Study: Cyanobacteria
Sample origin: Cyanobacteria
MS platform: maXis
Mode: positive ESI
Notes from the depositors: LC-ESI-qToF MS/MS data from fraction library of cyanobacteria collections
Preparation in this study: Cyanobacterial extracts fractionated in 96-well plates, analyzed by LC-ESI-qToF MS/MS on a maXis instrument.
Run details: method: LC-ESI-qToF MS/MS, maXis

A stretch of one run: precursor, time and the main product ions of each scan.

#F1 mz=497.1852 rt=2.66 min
strong (>30%): 260.0887
medium (5-30%): 497.1897 261.0932

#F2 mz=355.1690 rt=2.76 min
strong (>30%): 355.1716
medium (5-30%): 353.1578 333.0553 279.1881 278.1053 277.1470 222.1245 214.0533 109.0695
weak (<5%): 353.2248 329.1510 326.0995 317.2147 316.0530 315.7417 308.9316 277.0873 225.1487 224.0569 207.1013 191.9473 175.1518 174.0550 157.0904 154.1234 145.1018 141.0568 98.0524

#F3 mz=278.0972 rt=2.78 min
strong (>30%): 278.0991 276.0834 246.0721
medium (5-30%): 276.1818 270.0821 260.0915 253.7207 248.0924 247.0805 244.0580 244.0217 231.0650 228.0343 219.0788 218.0764 212.9543 210.0942 209.0770 203.0710 202.9776 199.1275 181.0459 178.1095 171.1189 164.0320 159.0751 138.0535 124.0883

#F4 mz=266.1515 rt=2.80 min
strong (>30%): 266.1528
medium (5-30%): 248.1430 240.1350 195.1052 186.0869 182.0986 182.0488 181.0877
weak (<5%): 264.1359 251.1988 250.1562 249.1481 248.9371 236.1342 227.0765 223.0969 222.0982 219.0770 208.1091 207.0986 196.1058 194.0953 187.0916 172.0235 161.1431 150.0612 144.0776 105.0661

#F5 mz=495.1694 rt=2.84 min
strong (>30%): 495.1703 262.1059 260.0865
medium (5-30%): 493.2400 473.9340 473.7174 355.1219 351.1333 344.0494 340.1324 324.1015 323.1023 314.1877 298.1888 282.0629 279.1175 261.0894 259.0748 258.0690 257.1497 229.0542 227.0613 224.1048 221.1320 215.0782 213.0645 207.1101 109.1029

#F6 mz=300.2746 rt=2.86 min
strong (>30%): 300.2772
medium (5-30%): 298.1271 221.1154 220.0964 186.1081 140.0647
weak (<5%): 298.0348 281.1483 263.7268 260.0469 256.1140 252.0687 234.1008 223.1170 217.0159 211.0678 205.0435 194.9122 186.0847 181.1213 179.1099 171.1243 164.1026 162.9750 141.0549 140.1465 130.1200 109.0283

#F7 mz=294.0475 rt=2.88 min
strong (>30%): 294.0507
medium (5-30%): 275.1976 269.0339 250.0350 231.0475 227.0622 219.1336 219.0991 189.1320 186.0895 149.1147 145.0977
weak (<5%): 292.1813 292.1523 275.0844 257.1028 250.1673 231.1292 214.0135 207.1424 205.0821 187.1227 183.0474 177.1232 168.0634 163.1031 139.1515 136.0488

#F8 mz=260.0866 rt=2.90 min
strong (>30%): 260.0882 228.0610
medium (5-30%): 258.0728 237.9996 230.0772 229.0726 226.0464 225.0805 224.1021 223.1229 223.0723 223.0396 219.1020 217.0813 207.9763 190.0716 186.0890 177.0596 177.0327 165.0550 163.0385 160.1213 157.1012 156.0099 153.0236 145.0494 144.0443 122.0944

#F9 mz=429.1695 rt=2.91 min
strong (>30%): 429.1726
medium (5-30%): 411.6672 397.1659 396.1353 391.2067 369.0849 341.1872 333.1022 332.0397 317.0311 311.1473 300.9798 276.0849 267.0097 258.0712 237.1142 226.0520 213.0706 200.1125 179.0006 156.0099 148.0759 141.0524 137.0577 130.0768 129.0572 127.1110 65.0487

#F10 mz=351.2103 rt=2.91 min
strong (>30%): 351.2143 349.1980 186.0873
medium (5-30%): 349.1561 349.1189 326.0715 318.1413 315.1520 311.1216 308.0967 305.1290 300.2736 281.1290 274.1437 246.1595 246.0565 224.1110 213.1026 207.1104 200.0759 197.1167 197.0440 185.1345 171.9923 149.0973 145.1213 134.0959 100.0833

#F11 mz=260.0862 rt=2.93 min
strong (>30%): 260.0875 258.0661 228.0619 226.0462
medium (5-30%): 258.1503 245.0860 239.0936 230.0774 229.0682 227.0732 227.0463 225.2563 218.1150 215.0271 211.0789 203.8489 187.9069 184.0684 175.9668 175.1018 159.1151 145.1019 141.0512 138.0543 125.0590 118.0240 103.0552 99.0436

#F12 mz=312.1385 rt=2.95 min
strong (>30%): 312.1406
medium (5-30%): 296.1168 275.1967 265.0390 254.2124 254.1489 246.2156 245.1143 238.1070 236.1148 233.1574 228.0434 225.2327 213.1228 196.0924 193.0826 187.0378 182.0787 175.1111 170.0894 167.0761 157.0757 155.1037 142.0754 133.9967 119.0868 117.0710 111.0514
